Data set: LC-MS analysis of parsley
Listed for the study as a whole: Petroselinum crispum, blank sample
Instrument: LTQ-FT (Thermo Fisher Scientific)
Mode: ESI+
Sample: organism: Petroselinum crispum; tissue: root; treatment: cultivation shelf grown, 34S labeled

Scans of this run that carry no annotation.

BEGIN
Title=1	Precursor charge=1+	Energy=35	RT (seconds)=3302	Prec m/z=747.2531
# m/z | Relative intensity %
271.083 | 100.00
419.357 | 2.40
433.216 | 67.82
579.464 | 3.30
580.479 | 7.65
581.385 | 16.63
585.322 | 13.90
597.326 | 2.97
598.399 | 5.71
599.338 | 19.38
600.414 | 3.27
617.409 | 5.74
653.453 | 3.07
671.450 | 2.58
710.286 | 37.74
711.360 | 4.88
728.268 | 87.35
729.278 | 13.37
END

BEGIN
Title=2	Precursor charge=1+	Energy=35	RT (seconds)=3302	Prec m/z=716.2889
# m/z | Relative intensity %
551.264 | 2.13
569.278 | 100.00
587.179 | 6.12
641.480 | 12.65
698.318 | 4.14
END

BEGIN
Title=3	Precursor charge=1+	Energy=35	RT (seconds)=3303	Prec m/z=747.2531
# m/z | Relative intensity %
271.061 | 100.00
272.192 | 5.11
433.093 | 70.41
434.195 | 4.03
585.235 | 12.88
586.383 | 2.42
711.430 | 3.00
729.227 | 10.64
END

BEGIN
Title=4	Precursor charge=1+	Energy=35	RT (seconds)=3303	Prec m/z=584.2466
# m/z | Relative intensity %
257.260 | 3.37
301.290 | 2.53
437.318 | 9.76
454.262 | 2.95
455.344 | 6.66
509.353 | 2.63
520.352 | 7.51
521.150 | 2.04
566.250 | 100.00
END

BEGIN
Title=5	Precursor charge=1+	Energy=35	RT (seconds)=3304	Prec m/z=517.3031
# m/z | Relative intensity %
356.402 | 3.94
371.281 | 4.43
388.355 | 100.00
450.331 | 2.39
485.404 | 2.90
499.382 | 5.89
500.393 | 15.25
END

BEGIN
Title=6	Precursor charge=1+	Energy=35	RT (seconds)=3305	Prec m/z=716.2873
# m/z | Relative intensity %
551.384 | 2.11
569.288 | 100.00
587.269 | 6.19
641.364 | 13.23
698.355 | 4.46
END

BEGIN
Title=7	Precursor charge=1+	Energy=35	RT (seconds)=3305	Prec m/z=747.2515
# m/z | Relative intensity %
271.063 | 100.00
272.073 | 8.00
433.104 | 69.82
434.236 | 5.97
567.337 | 2.09
585.300 | 10.89
729.338 | 7.04
END

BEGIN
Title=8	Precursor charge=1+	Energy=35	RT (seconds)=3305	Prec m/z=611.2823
# m/z | Relative intensity %
561.340 | 13.93
579.254 | 100.00
593.389 | 3.35
END

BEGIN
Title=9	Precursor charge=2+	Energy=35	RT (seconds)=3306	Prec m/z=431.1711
# m/z | Relative intensity %
129.987 | 6.70
276.736 | 6.68
293.625 | 7.74
310.137 | 13.93
315.190 | 6.53
329.304 | 7.90
357.108 | 20.35
357.747 | 44.43
358.358 | 11.83
365.838 | 20.74
366.682 | 100.00
392.886 | 8.81
393.783 | 27.05
421.516 | 10.76
422.281 | 10.21
423.342 | 8.97
552.342 | 17.76
588.360 | 14.18
END

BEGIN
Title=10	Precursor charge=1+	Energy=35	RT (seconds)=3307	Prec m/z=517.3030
# m/z | Relative intensity %
339.264 | 2.45
356.328 | 4.98
371.437 | 3.23
388.350 | 100.00
450.259 | 2.30
485.466 | 2.20
499.469 | 6.31
500.456 | 13.83
END

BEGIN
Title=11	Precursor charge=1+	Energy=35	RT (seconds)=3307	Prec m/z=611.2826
# m/z | Relative intensity %
561.392 | 13.16
579.313 | 100.00
593.448 | 3.40
END

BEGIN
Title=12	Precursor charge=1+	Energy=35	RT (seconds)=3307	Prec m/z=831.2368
# m/z | Relative intensity %
271.129 | 73.00
313.111 | 4.03
403.155 | 2.74
433.085 | 6.81
475.259 | 2.82
519.152 | 100.00
583.242 | 6.73
745.170 | 3.42
812.269 | 2.13
813.405 | 3.57
END

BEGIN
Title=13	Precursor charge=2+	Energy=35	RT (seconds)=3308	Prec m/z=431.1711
# m/z | Relative intensity %
144.977 | 8.15
181.042 | 10.17
276.792 | 12.08
293.633 | 10.55
310.168 | 14.01
315.260 | 8.41
329.273 | 10.36
356.929 | 16.06
357.810 | 69.29
365.917 | 32.47
366.727 | 100.00
393.607 | 35.79
421.400 | 8.16
422.403 | 12.60
423.320 | 7.83
552.281 | 23.71
588.386 | 16.21
603.390 | 7.76
END

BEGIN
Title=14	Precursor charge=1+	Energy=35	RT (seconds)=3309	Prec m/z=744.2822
# m/z | Relative intensity %
399.370 | 2.59
416.376 | 7.17
417.360 | 3.25
494.360 | 4.35
579.271 | 45.58
595.757 | 3.05
596.507 | 7.81
597.328 | 38.82
614.246 | 12.44
615.324 | 7.24
633.354 | 5.71
651.364 | 7.59
668.314 | 2.91
669.394 | 3.96
690.490 | 2.68
708.253 | 71.48
725.551 | 37.96
726.284 | 100.00
END

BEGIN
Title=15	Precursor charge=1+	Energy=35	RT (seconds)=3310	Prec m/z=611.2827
# m/z | Relative intensity %
561.418 | 12.35
579.253 | 100.00
593.321 | 2.77
END

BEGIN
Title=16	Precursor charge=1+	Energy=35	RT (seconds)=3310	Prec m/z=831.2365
# m/z | Relative intensity %
271.151 | 78.32
313.090 | 2.28
433.178 | 6.29
519.194 | 100.00
583.168 | 5.75
651.134 | 2.40
745.228 | 2.41
812.413 | 2.21
813.287 | 4.68
END

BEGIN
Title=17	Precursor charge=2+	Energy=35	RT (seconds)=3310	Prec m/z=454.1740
# m/z | Relative intensity %
310.211 | 3.44
373.611 | 14.43
380.860 | 5.64
389.219 | 2.74
389.828 | 6.93
400.774 | 2.72
416.802 | 2.75
429.357 | 2.08
435.403 | 10.88
436.382 | 5.12
438.133 | 100.00
END

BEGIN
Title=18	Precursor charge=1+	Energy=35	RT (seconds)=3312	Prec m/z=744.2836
# m/z | Relative intensity %
416.260 | 7.53
417.279 | 3.93
435.328 | 2.57
451.309 | 2.61
494.245 | 2.98
579.328 | 36.89
596.341 | 7.96
597.318 | 39.65
614.318 | 14.87
615.351 | 8.11
633.303 | 10.44
650.825 | 3.49
651.493 | 5.05
668.325 | 2.50
669.304 | 3.81
708.219 | 90.33
725.638 | 45.46
726.334 | 100.00
END

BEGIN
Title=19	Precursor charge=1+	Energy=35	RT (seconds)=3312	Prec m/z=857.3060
# m/z | Relative intensity %
485.565 | 13.83
548.264 | 18.16
567.365 | 11.99
582.494 | 18.10
624.806 | 11.90
676.195 | 16.94
677.349 | 23.18
693.458 | 53.76
694.507 | 61.38
695.411 | 15.11
728.328 | 62.40
737.412 | 17.46
777.140 | 13.92
782.432 | 32.69
796.911 | 14.89
800.641 | 12.62
816.578 | 23.80
839.380 | 100.00
END

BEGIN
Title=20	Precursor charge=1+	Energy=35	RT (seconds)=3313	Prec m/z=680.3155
# m/z | Relative intensity %
233.114 | 6.44
271.134 | 7.75
318.269 | 36.96
335.249 | 100.00
362.269 | 19.64
371.395 | 9.70
407.357 | 20.03
437.427 | 7.43
445.238 | 6.07
456.451 | 8.11
483.469 | 8.57
500.430 | 49.51
536.265 | 7.06
551.395 | 25.05
605.487 | 5.88
636.555 | 9.92
662.430 | 8.23
663.519 | 27.64
END

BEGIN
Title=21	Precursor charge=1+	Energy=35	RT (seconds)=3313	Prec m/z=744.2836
# m/z | Relative intensity %
417.302 | 2.61
579.313 | 20.73
580.281 | 3.74
597.293 | 28.22
598.417 | 3.19
615.211 | 6.59
633.255 | 7.17
651.300 | 4.68
669.343 | 3.04
708.286 | 58.40
709.394 | 5.71
726.278 | 100.00
727.335 | 11.02
END

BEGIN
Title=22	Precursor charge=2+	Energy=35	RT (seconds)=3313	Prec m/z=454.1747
# m/z | Relative intensity %
257.181 | 2.23
310.117 | 3.40
373.697 | 20.68
380.625 | 8.02
389.691 | 11.42
400.530 | 2.58
410.118 | 2.50
416.786 | 3.75
435.328 | 14.65
436.290 | 7.41
438.166 | 100.00
445.281 | 3.22
END

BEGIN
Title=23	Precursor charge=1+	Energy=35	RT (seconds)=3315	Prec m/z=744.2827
# m/z | Relative intensity %
416.302 | 7.38
417.343 | 3.20
494.208 | 2.08
579.347 | 25.24
596.469 | 9.76
597.330 | 32.67
614.262 | 13.81
615.247 | 7.60
633.430 | 7.88
651.477 | 3.99
668.354 | 3.17
669.387 | 2.60
707.813 | 17.49
708.487 | 56.05
725.412 | 25.51
726.254 | 100.00
END

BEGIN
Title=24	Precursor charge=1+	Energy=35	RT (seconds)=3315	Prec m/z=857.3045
# m/z | Relative intensity %
273.048 | 7.75
301.136 | 8.22
305.295 | 9.36
527.533 | 7.81
563.359 | 10.43
566.415 | 7.82
649.397 | 8.56
686.419 | 8.62
693.336 | 32.32
694.328 | 23.35
710.423 | 7.42
726.348 | 7.82
728.425 | 100.00
782.644 | 11.69
809.482 | 13.35
838.226 | 7.65
839.152 | 31.86
839.772 | 23.63
END

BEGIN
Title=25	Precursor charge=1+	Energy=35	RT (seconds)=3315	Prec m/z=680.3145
# m/z | Relative intensity %
233.074 | 7.75
318.272 | 37.82
335.260 | 100.00
362.252 | 25.39
371.309 | 8.69
373.365 | 10.62
407.293 | 20.26
437.355 | 7.69
456.467 | 10.93
483.340 | 10.69
500.474 | 52.10
534.420 | 7.84
551.425 | 17.16
605.325 | 6.91
619.434 | 7.94
636.332 | 13.38
662.522 | 11.19
663.471 | 27.05
END

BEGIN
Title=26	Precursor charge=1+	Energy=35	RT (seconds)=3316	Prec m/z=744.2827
# m/z | Relative intensity %
417.329 | 2.49
579.322 | 19.71
580.414 | 3.06
597.309 | 27.95
598.367 | 3.83
614.759 | 2.79
615.443 | 5.44
633.292 | 7.44
651.351 | 3.56
669.543 | 2.18
708.297 | 65.09
709.355 | 6.23
726.256 | 100.00
727.342 | 11.33
END

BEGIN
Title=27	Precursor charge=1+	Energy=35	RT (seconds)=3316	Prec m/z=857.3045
# m/z | Relative intensity %
326.112 | 14.42
337.253 | 32.42
485.360 | 16.64
651.267 | 29.69
675.315 | 16.78
694.285 | 16.66
695.196 | 20.00
710.695 | 25.59
728.291 | 100.00
729.346 | 57.96
736.795 | 15.95
782.432 | 52.88
791.004 | 19.56
814.455 | 19.24
827.789 | 22.06
839.448 | 93.80
840.301 | 60.64
840.923 | 20.76
END

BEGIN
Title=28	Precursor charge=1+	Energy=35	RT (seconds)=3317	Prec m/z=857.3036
# m/z | Relative intensity %
271.293 | 5.07
337.286 | 20.92
346.133 | 6.73
541.489 | 8.65
572.036 | 5.10
647.234 | 6.76
665.463 | 7.06
677.441 | 6.37
694.437 | 16.25
727.297 | 5.60
728.297 | 29.10
782.586 | 5.43
802.332 | 11.21
809.226 | 8.89
812.455 | 5.92
821.401 | 14.54
838.308 | 20.56
839.342 | 100.00
END

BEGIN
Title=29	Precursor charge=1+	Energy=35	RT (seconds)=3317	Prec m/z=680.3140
# m/z | Relative intensity %
233.080 | 6.94
271.119 | 7.57
318.260 | 36.38
335.286 | 100.00
362.233 | 21.04
371.267 | 7.82
373.416 | 9.05
407.306 | 19.08
437.390 | 6.93
445.203 | 6.96
456.530 | 10.16
483.368 | 10.64
500.375 | 54.15
534.443 | 7.60
551.461 | 23.24
636.417 | 11.36
662.460 | 6.32
663.497 | 25.49
END

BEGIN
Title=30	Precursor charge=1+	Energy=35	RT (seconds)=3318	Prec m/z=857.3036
# m/z | Relative intensity %
302.274 | 7.18
325.230 | 26.76
337.122 | 20.81
345.777 | 7.61
485.369 | 17.55
519.029 | 16.67
605.533 | 11.05
635.181 | 13.23
677.323 | 6.87
695.520 | 31.13
710.143 | 9.19
728.369 | 100.00
729.469 | 12.72
740.592 | 7.66
792.972 | 8.36
838.352 | 14.04
839.417 | 56.74
840.494 | 28.15
END
